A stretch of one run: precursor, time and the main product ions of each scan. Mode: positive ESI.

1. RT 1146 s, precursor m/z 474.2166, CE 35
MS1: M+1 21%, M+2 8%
293.788/35|311.348/50|312.036/53|342.934/66|456.258/100

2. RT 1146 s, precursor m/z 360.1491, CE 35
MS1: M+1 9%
112.148/1|127.024/2|175.899/2|180.075/2|198.110/36|245.013/3
259.145/3|261.288/2|270.943/4|271.932/2|276.807/3|279.116/3
288.930/14|306.186/5|306.878/4|319.385/1|324.311/35|325.015/98
342.724/100

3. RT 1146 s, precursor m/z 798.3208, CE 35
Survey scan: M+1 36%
270.868/4|288.337/6|289.058/10|325.006/51|342.961/10|441.801/2
442.684/3|486.877/100|505.309/15|636.171/25|736.098/4|780.364/3
782.966/2

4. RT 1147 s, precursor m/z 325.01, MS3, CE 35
96.976/73|162.912/87|179.222/100

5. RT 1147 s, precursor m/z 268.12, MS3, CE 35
212.060/100|252.185/8

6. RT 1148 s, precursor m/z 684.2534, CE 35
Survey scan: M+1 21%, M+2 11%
324.698/25|421.454/32|422.511/12|428.717/19|448.084/11|486.875/75
504.979/100|621.631/18|639.557/9|666.715/20

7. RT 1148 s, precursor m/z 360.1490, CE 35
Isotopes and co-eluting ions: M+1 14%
180.049/4|198.066/42|231.179/2|246.731/4|259.058/1|276.804/5
279.123/2|287.948/4|305.965/4|306.837/8|323.257/2|324.869/100
342.679/82|343.358/2

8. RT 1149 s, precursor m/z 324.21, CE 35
195.056/5|212.233/7|239.303/2|251.953/1|268.211/100

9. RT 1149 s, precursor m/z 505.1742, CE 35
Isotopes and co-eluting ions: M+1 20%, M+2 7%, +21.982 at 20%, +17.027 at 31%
238.057/17|295.026/3|310.113/10|313.024/25|324.790/65|334.199/14
343.089/23|355.263/6|376.455/8|438.737/14|461.187/23|469.316/24
470.913/30|478.134/17|487.036/100|495.983/15

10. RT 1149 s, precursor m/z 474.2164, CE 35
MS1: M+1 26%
214.896/27|226.185/17|282.106/6|288.830/9|294.117/41|311.734/100
325.397/8|326.747/19|346.152/5|365.976/10|437.993/13|456.485/32
463.455/10|466.002/13

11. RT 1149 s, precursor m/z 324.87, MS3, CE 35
85.777/41|246.863/24|270.911/100|306.842/66

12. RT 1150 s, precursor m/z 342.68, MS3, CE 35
296.120/100

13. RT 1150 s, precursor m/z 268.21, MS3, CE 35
212.053/100|252.204/4

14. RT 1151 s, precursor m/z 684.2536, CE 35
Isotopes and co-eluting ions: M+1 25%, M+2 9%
324.889/11|342.233/4|342.848/4|450.337/4|457.527/3|479.258/3
486.865/100|492.164/10|504.668/57|505.348/22|521.523/3|577.343/2
637.779/15|639.736/62|641.557/2|665.304/8|666.447/21

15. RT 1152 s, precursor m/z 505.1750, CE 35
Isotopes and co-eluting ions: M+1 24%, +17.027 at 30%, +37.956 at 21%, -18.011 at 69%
180.938/15|182.003/13|228.132/6|254.936/23|275.985/24|313.131/29
314.083/10|324.693/92|330.230/27|342.794/18|373.070/22|419.413/54
443.001/8|444.876/10|450.964/16|462.423/4|469.057/21|473.329/12
476.348/13|484.913/20|486.490/100|487.160/67|496.489/11

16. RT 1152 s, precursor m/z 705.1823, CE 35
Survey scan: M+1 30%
498.129/2|543.231/100|544.203/2|678.170/5

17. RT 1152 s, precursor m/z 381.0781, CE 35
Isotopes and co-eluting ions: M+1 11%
159.118/4|188.016/10|193.081/16|201.010/46|216.959/12|219.095/86
231.228/19|231.951/14|233.159/33|246.995/11|249.196/95|250.207/3
265.193/6|327.136/7|333.039/26|335.141/44|335.925/21|337.234/7
345.127/6|351.280/14|362.175/31|363.129/100|368.317/9

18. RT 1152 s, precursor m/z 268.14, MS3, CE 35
183.992/1|212.070/100|252.193/5

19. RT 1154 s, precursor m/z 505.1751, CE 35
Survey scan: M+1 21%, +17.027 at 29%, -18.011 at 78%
244.284/8|313.084/5|324.847/26|343.427/3|382.257/11|409.778/4
461.285/6|467.109/5|469.094/18|486.835/100

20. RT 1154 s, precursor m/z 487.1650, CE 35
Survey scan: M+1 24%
162.845/34|324.943/56|339.014/6|379.131/100

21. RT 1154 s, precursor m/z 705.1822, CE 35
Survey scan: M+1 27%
543.268/100|609.784/1

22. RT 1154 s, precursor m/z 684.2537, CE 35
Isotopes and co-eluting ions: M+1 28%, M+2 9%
325.701/51|474.726/100|487.174/19|488.167/39|493.059/98|504.927/35
567.176/92|579.115/19|587.313/21|640.532/63|664.801/39|667.136/45

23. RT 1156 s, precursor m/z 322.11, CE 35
129.930/2|130.981/1|157.989/4|174.939/1|176.021/11|193.066/100
233.129/4|256.735/3|290.327/3|304.117/8|313.035/4

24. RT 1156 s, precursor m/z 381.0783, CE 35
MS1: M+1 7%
131.960/3|146.942/15|193.087/5|200.916/64|206.249/3|218.068/12
219.050/72|230.969/7|232.117/13|233.280/11|234.113/7|234.922/3
249.092/100|250.056/5|252.019/14|257.883/6|262.226/8|265.130/5
266.299/3|287.109/12|298.236/5|306.859/11|316.119/16|316.838/3
319.030/22|322.199/4|335.341/10|336.229/12|337.106/18|346.403/3
348.907/21|350.745/27|362.343/58|363.276/77|363.975/3|372.159/17

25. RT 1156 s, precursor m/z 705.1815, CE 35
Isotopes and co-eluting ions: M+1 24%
344.894/1|543.206/100|604.366/4|660.977/3|673.358/3

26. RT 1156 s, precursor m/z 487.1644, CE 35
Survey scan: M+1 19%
162.896/29|184.974/1|234.978/2|272.212/2|288.915/10|306.974/7
324.897/100|339.336/5|349.722/2|361.182/3|393.932/2|397.223/6
404.203/6|423.815/17|442.023/1|443.340/3|450.808/3|460.876/21
461.851/5|469.080/19|470.057/4|475.318/9|478.919/20|481.137/21

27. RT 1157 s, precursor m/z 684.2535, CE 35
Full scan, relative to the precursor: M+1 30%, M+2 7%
312.136/24|325.224/100|389.055/6|419.811/12|430.315/13|464.696/6
488.360/14|492.946/20|505.552/11|541.111/14|582.448/66|602.980/8
649.143/45|665.371/9

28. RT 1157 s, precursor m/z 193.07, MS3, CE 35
157.817/11|174.943/22|175.941/100

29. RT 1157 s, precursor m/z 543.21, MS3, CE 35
138.001/100

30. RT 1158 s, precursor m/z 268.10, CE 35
135.964/100|238.301/1

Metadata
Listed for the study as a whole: food metagenome, blank sample
Instrument: LTQ-FT (Thermo Fisher Scientific)
This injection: food: Tofu; organism: food metagenome
Project: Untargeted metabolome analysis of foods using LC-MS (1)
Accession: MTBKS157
